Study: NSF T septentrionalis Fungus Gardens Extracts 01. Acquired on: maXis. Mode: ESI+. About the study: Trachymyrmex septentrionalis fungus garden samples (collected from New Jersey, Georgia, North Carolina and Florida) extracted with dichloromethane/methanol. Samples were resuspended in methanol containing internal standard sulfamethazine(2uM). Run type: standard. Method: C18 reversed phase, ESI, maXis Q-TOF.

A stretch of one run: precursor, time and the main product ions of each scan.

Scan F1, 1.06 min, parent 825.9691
825.9634, 999 / 822.0202, 89
823.0135, 52 / 693.9352, 43
449.9131, 39 / 471.9123, 36
581.9324, 34 / 608.9374, 32
822.7302, 31 / 822.1848, 31
609.7298, 30 / 467.8530, 29
528.8362, 28 / 667.8804, 28
340.9024, 25 / 558.9205, 25
695.9528, 24 / 799.8186, 22

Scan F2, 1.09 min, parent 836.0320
808.0060, 999 / 836.0322, 639
809.0082, 188 / 501.8255, 82
590.8494, 79 / 695.9873, 66
811.0027, 63 / 647.8067, 61
597.6945, 61 / 556.5329, 60
371.0262, 59 / 643.6514, 52
507.8416, 52 / 543.9550, 52
571.8171, 52 / 666.7799, 48
694.9835, 47 / 675.9713, 44

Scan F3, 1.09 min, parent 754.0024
711.9552, 999 / 713.9521, 330
712.9688, 164 / 578.9480, 69
244.9753, 66 / 571.9025, 65
604.7502, 64 / 641.0339, 64
599.9501, 62 / 580.8255, 61
675.9730, 57 / 531.1183, 54
674.1122, 54 / 584.9953, 52
714.9607, 48 / 375.9299, 43
560.1965, 43 / 207.0965, 43

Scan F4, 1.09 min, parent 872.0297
829.9749, 999 / 660.9007, 164
212.1062, 154 / 366.8522, 149
760.9400, 139 / 489.9807, 130
532.9033, 127 / 694.9609, 114
741.1237, 111 / 660.8640, 106
236.1006, 99 / 334.9216, 99
599.2992, 99 / 635.9893, 99
690.9272, 97 / 780.0622, 96
514.8137, 94 / 835.4796, 94

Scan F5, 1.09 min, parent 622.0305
622.0326, 999 / 558.0234, 133
477.9870, 114 / 249.9057, 108
415.9724, 101 / 342.2328, 94
247.0810, 90 / 402.9730, 90
475.9478, 87 / 540.0055, 84
291.9339, 83 / 465.8893, 79
457.9882, 71 / 575.8363, 71
210.0142, 70 / 266.9460, 70
395.9645, 70 / 447.9654, 70

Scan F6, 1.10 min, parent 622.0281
622.0283, 999 / 540.0195, 114
477.9951, 78 / 446.9677, 63
422.0120, 59 / 536.9617, 47
558.0215, 47 / 588.0858, 46
421.4856, 44 / 302.0776, 39
424.9107, 37 / 455.9910, 36
488.8111, 36 / 425.1051, 34
540.9984, 31 / 264.9146, 31
402.9924, 26 / 292.9168, 22

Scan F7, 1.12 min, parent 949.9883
922.0088, 999 / 945.9946, 283
940.9971, 221 / 480.4823, 164
944.9991, 117 / 923.0121, 111
941.4799, 110 / 516.4998, 106
758.2142, 76 / 730.6736, 75
451.5000, 74 / 662.8526, 70
859.5833, 68 / 598.0969, 67
267.0821, 65 / 756.2390, 65
538.8731, 59 / 655.8901, 59

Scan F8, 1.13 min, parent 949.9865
922.0065, 999 / 946.0073, 410
940.9810, 326 / 923.0136, 229
941.4705, 170 / 720.7332, 156
942.0104, 153 / 803.0137, 146
852.9572, 137 / 922.0900, 103
900.2806, 101 / 408.8105, 97
692.8411, 97 / 947.0029, 94
948.0499, 94 / 557.9529, 92
695.9219, 92 / 718.8175, 90

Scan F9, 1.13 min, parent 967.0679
922.0043, 999 / 924.0197, 112
424.4756, 111 / 622.1039, 103
358.8998, 97 / 925.0557, 92
923.0115, 89 / 853.9830, 88
927.2313, 88 / 403.9760, 78
837.4142, 78 / 489.9705, 77
696.6464, 76 / 791.8339, 73
451.4890, 72 / 518.8663, 68
789.9982, 62 / 759.8058, 61

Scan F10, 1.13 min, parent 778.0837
693.9914, 999 / 695.0036, 198
619.8100, 108 / 343.9474, 90
611.8011, 90 / 471.3227, 88
251.1297, 86 / 677.9909, 84
675.0822, 82 / 668.1849, 81
733.9364, 75 / 471.9040, 73
290.9109, 70 / 367.1083, 69
659.8903, 69 / 640.0038, 66
506.9483, 64 / 692.7661, 61

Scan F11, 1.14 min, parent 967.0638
922.0226, 999 / 408.7084, 150
396.9894, 130 / 945.1156, 121
510.4970, 104 / 922.9958, 102
480.2930, 101 / 584.7948, 99
634.9670, 98 / 443.0967, 96
574.6040, 95 / 690.9378, 89
471.8459, 86 / 632.7886, 83
568.8334, 80 / 721.7037, 80
844.9924, 77 / 704.7175, 76

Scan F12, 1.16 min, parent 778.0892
693.9864, 999 / 695.9816, 171
694.9975, 168 / 561.9750, 122
517.9308, 90 / 573.0262, 84
473.1502, 79 / 498.8684, 77
246.9897, 75 / 315.9394, 75
484.8188, 74 / 698.6310, 74
628.6520, 68 / 401.0577, 67
477.0312, 67 / 625.9089, 67
254.1010, 64 / 483.0201, 64

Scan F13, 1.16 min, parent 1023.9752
1005.9550, 999 / 922.0112, 826
1006.9768, 217 / 481.9937, 146
922.9976, 142 / 1021.9180, 138
739.9609, 122 / 533.5249, 120
846.8397, 118 / 990.0327, 112
576.9057, 111 / 615.1221, 109
651.6805, 109 / 721.8212, 107
766.5291, 105 / 619.7959, 100
467.8512, 96 / 753.0248, 94

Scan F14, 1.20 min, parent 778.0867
693.9915, 999 / 694.9863, 134
561.9639, 125 / 548.9294, 112
539.0324, 105 / 260.9346, 91
340.8282, 89 / 608.8983, 87
673.9995, 85 / 426.7076, 81
493.2245, 72 / 736.0272, 72
353.0886, 70 / 488.7798, 69
484.8221, 63 / 758.9783, 60
497.8080, 59 / 612.1218, 59

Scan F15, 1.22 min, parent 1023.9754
1005.9630, 999 / 922.0071, 362
1023.9606, 261 / 1007.9574, 143
1009.9689, 140 / 814.6889, 139
943.9774, 130 / 1022.0093, 128
647.8154, 119 / 435.9270, 104
756.6669, 101 / 838.8754, 94
723.7805, 82 / 829.9579, 82
887.9939, 82 / 679.0140, 79
865.7581, 79 / 898.0110, 76

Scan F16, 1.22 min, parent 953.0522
922.0065, 999 / 923.0196, 318
641.8561, 116 / 507.5013, 113
902.1467, 102 / 489.4808, 93
922.2525, 90 / 451.4907, 89
822.0653, 89 / 853.9412, 83
941.9973, 81 / 433.9461, 78
470.8546, 75 / 901.9965, 73
669.7380, 71 / 546.5829, 70
628.8043, 70 / 567.9011, 67

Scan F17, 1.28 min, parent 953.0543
922.0062, 999 / 923.0045, 197
498.5071, 80 / 809.0073, 78
442.4764, 76 / 395.4855, 75
480.4767, 75 / 941.9788, 69
375.9318, 64 / 781.1766, 63
803.1125, 63 / 442.5025, 62
682.9044, 62 / 380.4311, 58
928.8961, 57 / 406.9784, 56
578.1390, 55 / 793.5849, 54

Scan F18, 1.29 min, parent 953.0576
922.0071, 999 / 923.0006, 123
480.4933, 122 / 402.8934, 99
402.9155, 98 / 677.9650, 72
902.0880, 66 / 591.9061, 62
480.8723, 58 / 940.9811, 57
833.6301, 51 / 826.9678, 50
610.9771, 49 / 331.2270, 46
769.9716, 46 / 923.0511, 45
902.0038, 43 / 719.0483, 41

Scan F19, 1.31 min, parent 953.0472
922.0063, 999 / 923.0175, 250
480.4817, 135 / 901.9920, 101
498.4971, 83 / 395.4871, 76
630.7123, 75 / 507.4958, 65
393.9863, 58 / 451.9930, 55
902.9992, 55 / 565.9453, 54
626.0483, 54 / 940.9993, 53
626.7089, 52 / 808.0239, 50
664.7029, 49 / 677.9669, 49

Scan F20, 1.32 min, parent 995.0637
922.0129, 999 / 923.0089, 206
533.5157, 107 / 451.4818, 59
979.9711, 54 / 480.4717, 53
396.1205, 48 / 725.8641, 48
489.9836, 46 / 924.0287, 41
301.0072, 40 / 539.0207, 39
295.1099, 36 / 686.7067, 36
547.6890, 29 / 925.0071, 25
847.0080, 23 / 796.8871, 21

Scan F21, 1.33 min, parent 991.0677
922.0088, 999 / 923.0093, 211
686.9914, 130 / 521.0803, 129
949.0003, 99 / 526.5037, 88
854.7324, 88 / 405.2179, 82
765.0333, 72 / 595.7717, 69
800.8187, 68 / 533.8663, 65
615.8652, 63 / 798.8716, 63
902.9886, 63 / 872.2068, 61
680.7643, 58 / 682.7787, 51

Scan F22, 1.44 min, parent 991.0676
922.0106, 999 / 922.9838, 124
425.4779, 104 / 463.9489, 97
681.7945, 97 / 438.9259, 88
194.1148, 87 / 526.5085, 87
727.1429, 81 / 576.7590, 79
641.3122, 74 / 533.4945, 69
796.0968, 69 / 498.9922, 68
711.7821, 67 / 547.8470, 64
804.8320, 61 / 979.9783, 61

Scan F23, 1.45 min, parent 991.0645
922.0102, 999 / 922.1161, 200
318.0209, 174 / 534.0010, 133
533.5067, 105 / 616.7147, 96
716.6697, 84 / 793.4525, 84
797.1293, 84 / 846.9391, 82
605.1058, 81 / 905.9904, 71
923.0173, 69 / 988.7271, 67
847.8588, 65 / 758.6356, 62
760.7795, 60 / 805.9334, 60

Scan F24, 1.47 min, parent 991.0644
922.0126, 999 / 530.9985, 132
361.9047, 126 / 472.8301, 117
827.9413, 117 / 923.0469, 113
735.9255, 109 / 762.7408, 108
533.5216, 93 / 641.1045, 92
886.1947, 88 / 923.0003, 86
679.0696, 74 / 837.7344, 74
847.8696, 71 / 944.0093, 65
731.7376, 62 / 855.5195, 62

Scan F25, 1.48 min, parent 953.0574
922.0100, 999 / 480.4807, 379
377.9738, 308 / 903.0030, 282
902.0020, 259 / 923.0071, 203
405.0027, 195 / 881.9705, 150
479.3668, 148 / 808.0002, 142
684.8413, 122 / 760.7497, 118
659.8489, 115 / 480.0774, 113
606.8163, 107 / 855.6152, 105
733.9384, 103 / 864.8970, 97

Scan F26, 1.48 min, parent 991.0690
922.0139, 999 / 923.0057, 236
616.9025, 150 / 654.9205, 143
704.6498, 137 / 714.5605, 129
924.0435, 124 / 601.7784, 109
761.5746, 108 / 622.0512, 101
856.2347, 81 / 664.7297, 80
663.0025, 78 / 734.7146, 75
799.6827, 62 / 848.8275, 60
692.7858, 59 / 790.9893, 59

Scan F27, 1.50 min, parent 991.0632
922.0131, 999 / 480.9770, 124
675.0575, 110 / 826.9878, 86
499.0049, 85 / 644.8913, 85
742.2002, 82 / 881.9514, 82
717.4833, 81 / 738.2033, 80
689.9914, 76 / 923.0122, 76
630.6960, 71 / 748.5522, 69
265.1777, 68 / 554.0209, 68
752.1568, 67 / 743.7790, 66

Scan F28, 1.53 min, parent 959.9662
957.9894, 999 / 903.0189, 105
704.2730, 82 / 571.1854, 79
424.4733, 67 / 404.9902, 63
492.8333, 63 / 799.1083, 63
713.9590, 55 / 628.6744, 51
696.8118, 47 / 655.7809, 45
590.6065, 45 / 736.8549, 44
587.6945, 41 / 825.9958, 41
664.9916, 40 / 751.0645, 40

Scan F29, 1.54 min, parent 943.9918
943.9903, 999 / 442.4851, 92
670.8292, 54 / 612.7683, 51
902.0146, 51 / 451.4823, 50
597.2901, 48 / 678.0048, 47
347.3068, 43 / 444.9890, 41
659.0690, 41 / 498.5047, 39
666.9296, 39 / 783.9061, 38
903.0150, 37 / 678.6495, 35
501.7292, 31 / 424.4763, 31

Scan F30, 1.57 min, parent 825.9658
825.9662, 999 / 823.0255, 38
822.0112, 30 / 362.8760, 25
245.1107, 21 / 582.9730, 21
357.9556, 20 / 447.9048, 20
823.0853, 20 / 705.9199, 20
501.9207, 19 / 498.8839, 19
583.0590, 17 / 636.8788, 16
612.9105, 14 / 606.7751, 13
692.8149, 13 / 788.6427, 12

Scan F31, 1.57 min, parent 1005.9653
1005.9628, 999 / 943.9918, 660
922.0117, 94 / 439.0510, 92
945.0179, 91 / 546.4922, 76
946.2398, 70 / 769.9622, 65
495.9087, 58 / 519.4995, 56
864.7443, 55 / 711.3155, 54
819.1323, 52 / 901.7217, 52
556.5437, 51 / 394.4325, 51
790.9802, 48 / 943.3218, 47

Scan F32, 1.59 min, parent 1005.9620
1005.9622, 999 / 943.9923, 468
922.0104, 102 / 480.8227, 70
707.3724, 65 / 516.8371, 63
543.4970, 61 / 617.9192, 55
606.8447, 52 / 739.6169, 52
935.9938, 51 / 903.0300, 47
944.3771, 46 / 809.0202, 46
754.2183, 45 / 828.9675, 44
261.1372, 42 / 523.0034, 42

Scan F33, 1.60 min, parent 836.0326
808.0024, 999 / 836.0365, 616
808.9935, 196 / 222.0884, 108
462.8665, 104 / 543.9684, 104
649.0733, 97 / 271.0145, 96
677.0040, 90 / 668.6326, 85
810.0479, 83 / 469.0578, 82
526.8097, 82 / 743.9088, 79
766.2021, 77 / 588.8983, 73
440.8550, 70 / 588.7986, 68

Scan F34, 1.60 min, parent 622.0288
622.0291, 999 / 539.9987, 280
296.2038, 150 / 305.8494, 93
558.0167, 93 / 375.7976, 90
247.9253, 88 / 475.9916, 87
373.9607, 82 / 308.9382, 74
395.9559, 74 / 369.0758, 63
541.0098, 61 / 595.1482, 60
443.0869, 49 / 585.0448, 48
464.8122, 47 / 434.9774, 39

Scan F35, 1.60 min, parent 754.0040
711.9554, 999 / 713.9509, 296
712.9548, 113 / 579.9344, 88
280.9081, 55 / 441.3027, 54
714.9839, 52 / 406.9857, 51
301.0258, 48 / 709.9589, 47
661.3926, 41 / 714.9406, 40
602.0838, 39 / 584.8461, 39
532.9724, 38 / 500.8079, 36
274.8340, 35 / 489.1510, 35

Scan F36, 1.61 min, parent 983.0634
922.0125, 999 / 923.0164, 212
943.9976, 123 / 924.0275, 68
683.8206, 48 / 667.5983, 39
709.3644, 39 / 433.4789, 39
707.0790, 37 / 531.1326, 37
353.2695, 35 / 667.6440, 35
667.1280, 34 / 621.6068, 32
195.0972, 30 / 507.5028, 30
764.5922, 30 / 946.0022, 26

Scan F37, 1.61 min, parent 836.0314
836.0336, 999 / 807.9943, 967
685.9209, 118 / 808.0594, 114
808.9921, 103 / 608.0430, 91
675.9771, 87 / 484.7331, 86
648.0194, 84 / 622.8226, 76
580.9586, 73 / 636.7886, 71
384.9703, 70 / 650.8087, 69
474.9666, 67 / 679.0767, 67
426.8508, 66 / 615.8285, 66

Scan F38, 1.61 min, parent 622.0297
622.0317, 999 / 540.0225, 125
476.0062, 104 / 415.9784, 81
558.0201, 75 / 247.9287, 66
361.9532, 64 / 375.0367, 60
411.1345, 56 / 409.8135, 54
457.9793, 49 / 376.0529, 48
448.8940, 48 / 568.3378, 47
345.0376, 45 / 343.2695, 44
373.9698, 44 / 514.7243, 44

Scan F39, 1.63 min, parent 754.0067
711.9538, 999 / 713.9564, 492
712.9630, 195 / 714.9548, 144
437.8573, 76 / 527.0487, 75
606.9384, 74 / 711.8951, 65
404.8886, 63 / 693.4562, 51
521.0945, 47 / 709.6221, 46
634.8990, 45 / 502.9093, 45
572.8657, 45 / 702.6750, 44
469.9611, 43 / 573.4756, 37

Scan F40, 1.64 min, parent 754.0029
711.9549, 999 / 713.9527, 402
712.9583, 273 / 419.2232, 73
448.7523, 58 / 312.9908, 55
397.0328, 54 / 709.4463, 50
712.0329, 48 / 528.0327, 48
465.9986, 46 / 304.9585, 45
447.9174, 41 / 469.4298, 41
451.9471, 40 / 614.0430, 38
708.0132, 37 / 566.6648, 35

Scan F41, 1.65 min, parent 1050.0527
922.0134, 999 / 923.0256, 496
1005.9702, 372 / 1006.9557, 217
944.0369, 211 / 1024.0093, 206
583.9695, 182 / 753.3816, 176
1047.9866, 160 / 709.1288, 155
587.5394, 152 / 859.4174, 136
836.8079, 130 / 392.8315, 125
1007.0449, 125 / 563.2538, 123
180.9927, 117 / 943.6326, 115

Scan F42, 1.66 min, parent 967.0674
922.0127, 999 / 923.0156, 270
435.4340, 166 / 582.7022, 121
949.9726, 114 / 807.9966, 111
667.9590, 108 / 929.2809, 101
790.0062, 98 / 721.1589, 87
856.8086, 84 / 527.8728, 79
548.7878, 78 / 750.8197, 78
522.8841, 72 / 450.8780, 71
606.8209, 68 / 873.2040, 68

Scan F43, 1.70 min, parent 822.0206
822.0165, 999 / 291.9371, 143
550.7928, 106 / 223.0874, 101
537.1964, 101 / 499.0373, 93
181.0004, 82 / 569.0028, 82
484.9485, 78 / 604.7740, 77
640.6796, 74 / 392.8523, 73
601.7948, 72 / 225.0429, 70
480.9181, 70 / 533.7530, 70
484.8131, 67 / 727.0514, 67

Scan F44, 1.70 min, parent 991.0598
922.0084, 999 / 923.0099, 251
510.5174, 105 / 695.2768, 105
927.0880, 103 / 452.0427, 101
936.1445, 95 / 368.0663, 89
785.8475, 72 / 726.9969, 67
931.1193, 63 / 921.5964, 60
588.8920, 56 / 851.9528, 55
922.1783, 53 / 608.9763, 50
922.1229, 39 / 654.8642, 37

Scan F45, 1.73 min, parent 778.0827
693.9969, 999 / 694.9907, 173
537.0217, 127 / 508.8018, 110
511.7958, 109 / 578.9462, 104
599.1089, 103 / 480.9348, 101
601.6295, 91 / 733.9152, 88
234.9636, 80 / 705.0092, 76
468.9216, 75 / 496.1417, 70
521.1746, 68 / 694.0612, 68
694.1802, 67 / 512.9363, 64

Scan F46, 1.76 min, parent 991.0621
922.0178, 999 / 424.4756, 203
923.0125, 138 / 927.0300, 138
244.1477, 133 / 922.1723, 123
524.7982, 118 / 526.4935, 113
766.2411, 99 / 533.5186, 92
762.8929, 91 / 402.9184, 81
432.9234, 81 / 412.7947, 80
535.7350, 80 / 899.1053, 80
803.0458, 74 / 614.7499, 73

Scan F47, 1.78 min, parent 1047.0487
922.0060, 999 / 1005.9503, 353
1006.0209, 227 / 422.8570, 155
617.7612, 155 / 824.6531, 151
218.0782, 135 / 637.8656, 135
881.9493, 133 / 725.9804, 121
748.8950, 120 / 283.1841, 112
691.7681, 111 / 376.9691, 108
748.4857, 106 / 936.7398, 106
904.7499, 105 / 674.7162, 94

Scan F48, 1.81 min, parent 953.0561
922.0173, 999 / 923.0087, 465
902.0276, 280 / 424.5099, 188
482.4784, 142 / 498.4936, 138
365.8651, 125 / 643.7770, 122
395.4743, 117 / 657.9648, 114
327.1394, 107 / 915.9340, 106
385.8668, 101 / 480.4862, 101
447.8634, 100 / 493.6769, 100
694.9664, 97 / 924.0228, 92

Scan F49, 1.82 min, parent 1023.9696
922.0047, 999 / 1005.9631, 390
1023.9844, 273 / 420.0565, 239
923.0337, 235 / 995.9515, 183
1006.9739, 183 / 565.5566, 170
201.0520, 168 / 561.0831, 166
1006.2807, 162 / 830.8434, 143
1009.1061, 143 / 1008.0316, 139
222.1168, 136 / 620.8320, 126
661.9365, 126 / 748.8059, 126

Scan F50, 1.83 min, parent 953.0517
922.0084, 999 / 424.9658, 471
923.0249, 378 / 902.0049, 280
480.4699, 243 / 750.9070, 238
424.4780, 219 / 480.9845, 217
596.9980, 196 / 565.0026, 194
640.7424, 189 / 924.0007, 189
839.0803, 184 / 442.4801, 175
496.7391, 175 / 822.9973, 173
697.9086, 168 / 824.8209, 168

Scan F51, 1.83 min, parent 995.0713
922.0092, 999 / 923.0177, 404
533.5143, 107 / 659.2787, 62
318.1298, 58 / 683.9620, 54
532.5195, 52 / 844.7263, 50
922.6669, 48 / 384.8487, 46
435.2469, 46 / 771.8962, 44
364.9972, 42 / 430.9639, 39
672.8571, 38 / 655.3192, 38
603.6886, 34 / 891.9291, 33

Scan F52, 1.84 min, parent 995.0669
922.0101, 999 / 923.0241, 443
733.9669, 100 / 205.0742, 98
924.0168, 92 / 213.1436, 86
442.4832, 83 / 700.1257, 79
196.0943, 76 / 388.7597, 75
784.6184, 73 / 923.4113, 73
726.6710, 70 / 862.6700, 67
387.2385, 65 / 711.1154, 65
685.7583, 59 / 882.7421, 55

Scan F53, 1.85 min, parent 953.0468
922.0066, 999 / 481.0214, 184
922.0727, 171 / 489.4832, 164
610.0411, 164 / 902.0095, 162
442.4879, 151 / 368.0560, 146
733.3202, 146 / 882.9803, 142
423.9465, 132 / 498.4929, 129
924.0280, 129 / 490.5039, 127
678.0197, 124 / 923.0004, 123
386.9725, 115 / 480.5027, 115

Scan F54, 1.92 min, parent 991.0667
922.0114, 999 / 731.3474, 112
923.0079, 107 / 786.6467, 98
652.0448, 92 / 699.7634, 90
737.7023, 90 / 533.4995, 89
383.0025, 86 / 834.6777, 83
600.0893, 82 / 890.8140, 76
613.8346, 74 / 782.7069, 74
958.9233, 74 / 812.8885, 69
674.1024, 67 / 972.5869, 67

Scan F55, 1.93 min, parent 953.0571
922.0103, 999 / 902.0022, 325
923.0250, 144 / 950.4967, 143
789.9975, 141 / 433.4748, 135
640.0230, 120 / 648.8199, 118
650.8082, 107 / 905.3352, 106
633.0015, 105 / 815.0590, 103
726.9791, 96 / 825.9819, 96
924.0235, 94 / 704.5991, 89
480.4812, 85 / 579.0298, 85

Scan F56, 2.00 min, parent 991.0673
922.0110, 999 / 533.5124, 189
923.0280, 182 / 713.1113, 151
451.4943, 137 / 238.1794, 134
533.9968, 132 / 489.4845, 125
646.4950, 101 / 802.9065, 101
880.7435, 101 / 911.2745, 100
777.1940, 90 / 526.5010, 87
861.8142, 87 / 924.9899, 83
828.7032, 81 / 796.7101, 78

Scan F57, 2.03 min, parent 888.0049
843.9802, 999 / 357.0074, 206
735.1241, 191 / 236.1570, 170
844.9789, 147 / 650.8469, 141
615.0771, 132 / 381.0345, 128
646.7213, 124 / 712.0854, 124
678.7136, 122 / 642.9406, 120
735.0544, 117 / 593.2533, 115
568.1856, 111 / 486.2676, 109
723.1119, 103 / 487.0545, 101

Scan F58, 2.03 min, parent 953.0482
922.0163, 999 / 923.0114, 282
480.4756, 264 / 924.0284, 237
902.0121, 228 / 451.4857, 221
790.9863, 162 / 402.8921, 138
498.4928, 133 / 326.9756, 132
413.2661, 122 / 424.4860, 108
759.7702, 108 / 508.0013, 107
902.0739, 105 / 912.9171, 105
911.9404, 102 / 498.3534, 99

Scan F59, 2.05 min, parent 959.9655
957.9835, 999 / 498.4929, 191
424.9751, 138 / 618.7958, 133
433.4763, 130 / 787.9601, 120
644.7281, 117 / 695.0695, 113
395.4850, 106 / 597.8396, 105
545.0010, 102 / 905.1335, 98
410.0027, 95 / 809.0165, 91
812.8778, 81 / 922.8428, 81
753.7880, 78 / 776.7319, 77

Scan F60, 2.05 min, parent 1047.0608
922.0180, 999 / 1005.9539, 434
923.0093, 269 / 1013.9598, 236
881.9988, 210 / 470.9590, 208
1024.0034, 204 / 620.7053, 196
790.8597, 170 / 842.8746, 168
535.9647, 164 / 566.6315, 157
365.0105, 153 / 792.0089, 147
624.8837, 143 / 458.9837, 135
616.2030, 135 / 995.9468, 135

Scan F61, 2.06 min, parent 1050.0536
922.0162, 999 / 1005.9503, 539
1031.8939, 110 / 712.6789, 103
636.9222, 96 / 442.4748, 90
1006.9789, 85 / 715.8076, 83
944.0035, 83 / 631.7792, 76
864.9777, 74 / 865.8306, 67
726.7750, 62 / 663.6664, 61
902.9903, 59 / 1013.9644, 58
683.7790, 53 / 810.9536, 53

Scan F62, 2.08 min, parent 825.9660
825.9655, 999 / 693.9520, 56
822.0279, 52 / 694.4622, 35
582.9673, 29 / 414.9594, 27
463.1860, 27 / 326.9788, 26
461.3394, 26 / 567.2968, 26
639.9534, 25 / 665.9208, 24
451.9480, 23 / 469.9153, 22
824.0286, 22 / 556.8192, 22
706.7502, 21 / 572.7889, 21

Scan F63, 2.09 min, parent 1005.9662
1005.9781, 999 / 943.9946, 708
922.0034, 566 / 945.0052, 273
306.9019, 126 / 778.5572, 119
858.8922, 105 / 781.7601, 102
699.4258, 92 / 875.5093, 92
750.1722, 84 / 690.5592, 83
912.0012, 83 / 547.7454, 76
840.8964, 76 / 782.8267, 74
675.7990, 67 / 945.9945, 66

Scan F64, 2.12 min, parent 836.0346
808.0018, 999 / 836.0298, 397
809.0005, 280 / 248.0064, 96
403.0009, 90 / 675.9706, 88
555.9614, 87 / 634.9503, 85
512.7484, 84 / 370.9262, 83
642.6221, 79 / 804.9619, 76
220.9660, 74 / 635.0451, 74
563.4341, 71 / 563.9617, 70
810.0041, 70 / 206.9159, 67

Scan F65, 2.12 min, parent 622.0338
622.0256, 999 / 540.0098, 315
476.9965, 71 / 558.0256, 71
445.0848, 69 / 334.9505, 67
413.9759, 67 / 462.8523, 62
429.9360, 60 / 415.9796, 59
237.1234, 57 / 333.9478, 51
523.8176, 50 / 474.9405, 44
408.8691, 42 / 475.9879, 40
474.9998, 40 / 509.9612, 40

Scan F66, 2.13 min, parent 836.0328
836.0245, 999 / 808.0014, 764
809.0012, 230 / 576.1752, 141
542.7383, 137 / 632.9190, 137
286.0170, 130 / 630.8266, 115
431.9397, 107 / 510.2513, 106
584.0003, 98 / 552.8192, 97
675.9639, 97 / 402.0154, 93
669.9722, 93 / 678.8983, 90
448.9102, 86 / 560.8561, 86

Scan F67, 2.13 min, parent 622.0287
622.0258, 999 / 540.0048, 251
478.0001, 122 / 249.0765, 114
303.0558, 95 / 353.9503, 93
271.0206, 92 / 402.8833, 83
401.9428, 73 / 367.2403, 71
442.9435, 71 / 398.0797, 70
311.0044, 69 / 497.2209, 69
338.0162, 63 / 415.9607, 62
527.8598, 60 / 476.0007, 57

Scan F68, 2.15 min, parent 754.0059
711.9559, 999 / 713.9589, 250
712.9592, 168 / 579.9234, 94
542.0320, 76 / 676.9966, 73
584.7289, 60 / 447.8983, 56
540.9811, 55 / 714.9630, 54
552.7494, 52 / 662.7961, 52
638.5399, 50 / 603.1400, 48
618.3328, 47 / 682.8702, 45
440.8391, 43 / 440.8758, 42

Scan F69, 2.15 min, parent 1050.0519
922.0192, 999 / 1005.9395, 189
505.9818, 160 / 1048.0062, 156
881.9580, 146 / 668.7875, 136
960.9454, 136 / 1023.9854, 135
923.0369, 111 / 923.9987, 111
882.7393, 98 / 796.5867, 97
509.9685, 95 / 788.6454, 95
1029.8944, 94 / 746.6478, 88
618.0920, 85 / 1033.9271, 84

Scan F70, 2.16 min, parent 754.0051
711.9559, 999 / 713.9578, 252
712.0301, 119 / 712.9709, 84
708.0306, 54 / 597.8077, 52
403.8755, 49 / 444.9062, 47
501.8930, 46 / 477.1657, 45
521.0253, 41 / 489.9066, 41
408.9649, 40 / 714.9724, 40
709.0074, 39 / 468.9090, 38
516.8542, 38 / 456.8929, 37

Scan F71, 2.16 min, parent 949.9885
922.0181, 999 / 940.9802, 324
945.9760, 207 / 497.1335, 178
695.8434, 158 / 923.0112, 156
941.2241, 135 / 853.0162, 127
833.0552, 125 / 871.9678, 112
839.6125, 110 / 941.9532, 105
924.1000, 104 / 851.0502, 97
925.2809, 97 / 776.3088, 95
748.9500, 94 / 715.0743, 87

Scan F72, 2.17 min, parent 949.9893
922.0096, 999 / 940.9803, 579
923.0064, 490 / 946.0099, 445
678.0001, 214 / 433.5006, 174
389.9077, 173 / 941.4929, 169
387.0233, 162 / 881.9723, 162
195.1002, 160 / 851.9791, 160
902.0198, 155 / 390.2567, 148
498.4891, 138 / 547.5179, 136
504.0853, 129 / 949.9891, 129

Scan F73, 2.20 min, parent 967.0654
922.0089, 999 / 602.7648, 176
567.8480, 139 / 710.7628, 133
311.1457, 128 / 617.8659, 122
790.1372, 111 / 413.9874, 109
924.0128, 100 / 628.6746, 98
678.0341, 96 / 636.6971, 91
748.2814, 87 / 808.7344, 80
875.2505, 78 / 359.0327, 72
923.0583, 70 / 716.7781, 63

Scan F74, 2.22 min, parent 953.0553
922.0132, 999 / 507.4880, 290
480.4814, 244 / 498.4964, 194
489.5062, 161 / 386.4754, 151
923.0058, 145 / 689.1664, 135
649.8422, 132 / 480.9779, 122
902.0304, 122 / 702.9355, 119
881.9590, 117 / 606.7173, 112
800.2711, 111 / 634.7557, 109
451.4904, 107 / 535.0246, 106
